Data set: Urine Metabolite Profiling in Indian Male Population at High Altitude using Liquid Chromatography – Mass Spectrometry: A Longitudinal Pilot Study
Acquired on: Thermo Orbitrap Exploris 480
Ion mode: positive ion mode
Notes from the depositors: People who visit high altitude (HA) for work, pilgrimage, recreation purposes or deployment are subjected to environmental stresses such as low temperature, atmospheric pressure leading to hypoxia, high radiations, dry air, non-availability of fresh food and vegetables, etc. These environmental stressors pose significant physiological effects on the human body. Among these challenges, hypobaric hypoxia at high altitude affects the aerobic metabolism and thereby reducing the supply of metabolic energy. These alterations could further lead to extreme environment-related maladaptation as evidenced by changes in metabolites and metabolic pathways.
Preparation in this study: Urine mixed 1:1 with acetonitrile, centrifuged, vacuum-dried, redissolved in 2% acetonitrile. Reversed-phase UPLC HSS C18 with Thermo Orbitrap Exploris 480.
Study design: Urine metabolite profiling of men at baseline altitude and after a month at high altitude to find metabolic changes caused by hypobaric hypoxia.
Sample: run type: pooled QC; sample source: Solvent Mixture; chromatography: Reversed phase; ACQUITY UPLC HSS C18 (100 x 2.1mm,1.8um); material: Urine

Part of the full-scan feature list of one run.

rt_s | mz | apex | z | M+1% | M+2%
130 | 160.0971 | 1.2e7 | 1 | 10 | -
130 | 130.0865 | 5.0e6 | 1 | 8 | -
130 | 206.1027 | 2.9e6 | - | - | -
130 | 293.0750 | 2.4e6 | - | - | -
130 | 112.0759 | 1.9e6 | - | - | -
131 | 248.0592 | 3.3e6 | - | - | -
131 | 575.1953 | 3.0e6 | 1 | 25 | -
131 | 394.1352 | 2.0e6 | - | - | -
132 | 144.0658 | 9.3e6 | - | - | -
132 | 160.0760 | 6.1e6 | - | - | -
132 | 761.1827 | 2.7e6 | - | - | -
132 | 204.0870 | 2.5e6 | 1 | 11 | -
132 | 177.1026 | 1.8e6 | - | - | -
133 | 139.0504 | 1.2e7 | 1 | 7 | 14
133 | 131.0534 | 1.2e7 | - | - | -
133 | 183.0516 | 8.8e6 | - | - | -
133 | 112.0394 | 5.0e6 | - | - | -
133 | 178.0535 | 4.3e6 | 1 | 10 | -
134 | 217.1186 | 1.5e7 | - | - | -
134 | 152.0708 | 4.3e6 | - | - | -
135 | 152.0320 | 7.3e6 | 1 | 6 | -
135 | 258.0201 | 5.4e6 | 1 | 8 | -
135 | 160.0429 | 4.3e6 | - | - | -
135 | 493.0407 | 3.4e6 | 1 | 22 | 15
135 | 202.0536 | 3.2e6 | - | - | -
135 | 184.0430 | 3.2e6 | - | - | -
135 | 265.0858 | 3.1e6 | - | - | -
135 | 217.1551 | 2.5e6 | - | - | -
135 | 142.0323 | 1.9e6 | - | - | -
135 | 157.0973 | 1.9e6 | - | - | -
136 | 112.0395 | 1.0e7 | 1 | 7 | 24
136 | 222.0600 | 1.0e7 | 1 | 10 | -
136 | 129.0548 | 6.8e6 | 1 | 5 | -
136 | 202.0714 | 5.1e6 | 1 | 7 | -
136 | 461.1031 | 4.7e6 | 1 | 17 | -
136 | 334.1138 | 4.3e6 | 1 | 19 | -
136 | 315.1655 | 3.9e6 | 1 | 15 | -
136 | 477.0684 | 2.8e6 | - | - | -
136 | 265.1221 | 2.4e6 | 1 | 13 | -
136 | 492.0327 | 2.3e6 | - | - | -
136 | 387.1593 | 1.8e6 | - | - | -
136 | 101.0598 | 1.8e6 | - | - | -
136 | 509.2287 | 1.7e6 | 2 | 48 | -
137 | 307.1228 | 1.1e7 | 1 | 14 | -
137 | 146.0814 | 7.7e6 | 1 | 8 | -
137 | 194.1039 | 5.1e6 | 1 | 9 | -
137 | 151.0756 | 4.0e6 | - | - | -
137 | 150.0916 | 3.9e6 | - | - | -
137 | 241.1187 | 2.4e6 | - | - | -
137 | 240.1347 | 2.2e6 | - | - | -
137 | 239.1006 | 2.1e6 | - | - | -
137 | 266.1062 | 2.0e6 | - | - | -
137 | 158.0814 | 1.8e6 | - | - | -
138 | 183.1128 | 5.5e6 | - | - | -
138 | 376.0928 | 4.1e6 | - | - | -
138 | 510.1477 | 3.3e6 | 1 | 28 | -
138 | 431.1493 | 2.0e6 | - | - | -
139 | 129.0548 | 1.0e7 | - | - | -
139 | 212.0921 | 6.7e6 | 1 | 17 | -
139 | 199.1081 | 6.2e6 | 1 | 10 | -
139 | 547.1603 | 2.1e6 | - | - | -
140 | 539.1881 | 1.3e7 | 1 | 27 | 6
140 | 110.0602 | 1.3e7 | 1 | 8 | -
140 | 286.1290 | 1.3e7 | 1 | 16 | -
140 | 195.0655 | 2.3e6 | - | - | -
141 | 366.0593 | 9.0e6 | - | - | -
141 | 121.0722 | 5.3e6 | - | - | -
141 | 351.0886 | 4.4e6 | 1 | 14 | -
141 | 388.1486 | 3.7e6 | - | - | -
142 | 672.2253 | 5.9e6 | 1 | 29 | 9
142 | 479.1671 | 2.6e6 | 1 | 26 | -
142 | 152.0668 | 2.1e6 | - | - | -
142 | 389.1554 | 2.0e6 | 1 | 28 | -
143 | 441.1625 | 8.4e6 | - | - | -
143 | 510.2092 | 7.2e6 | 1 | 26 | -
143 | 389.1332 | 4.0e6 | - | - | -
143 | 100.0759 | 2.1e6 | - | - | -
143 | 123.0918 | 2.0e6 | - | - | -
143 | 226.3714 | 1.9e6 | - | - | -
144 | 110.0602 | 1.4e7 | - | - | -
144 | 677.1811 | 6.3e6 | 1 | 32 | 12
144 | 224.0670 | 4.0e6 | 1 | 11 | -
144 | 124.0759 | 3.3e6 | - | - | -
144 | 252.0905 | 2.5e6 | - | - | -
144 | 201.1237 | 2.2e6 | - | - | -
145 | 242.0776 | 1.6e7 | 1 | 10 | -
145 | 373.1614 | 8.7e6 | 1 | 20 | -
145 | 271.2021 | 3.8e6 | 1 | 19 | -
145 | 709.1180 | 2.7e6 | 1 | 35 | -
145 | 367.0628 | 1.8e6 | - | - | -
145 | 193.0975 | 5.3e6 | - | - | -
145 | 108.0445 | 3.1e6 | - | - | -
145 | 128.0457 | 2.9e6 | - | - | -
145 | 320.1709 | 2.0e6 | - | - | -
145 | 520.1934 | 1.9e6 | - | - | -
146 | 313.1764 | 6.9e6 | 1 | 18 | -
147 | 245.1500 | 7.5e6 | - | - | -
148 | 254.1504 | 6.9e6 | 1 | 14 | -
148 | 572.2459 | 4.9e6 | 1 | 30 | -
148 | 442.0555 | 1.9e6 | - | - | -
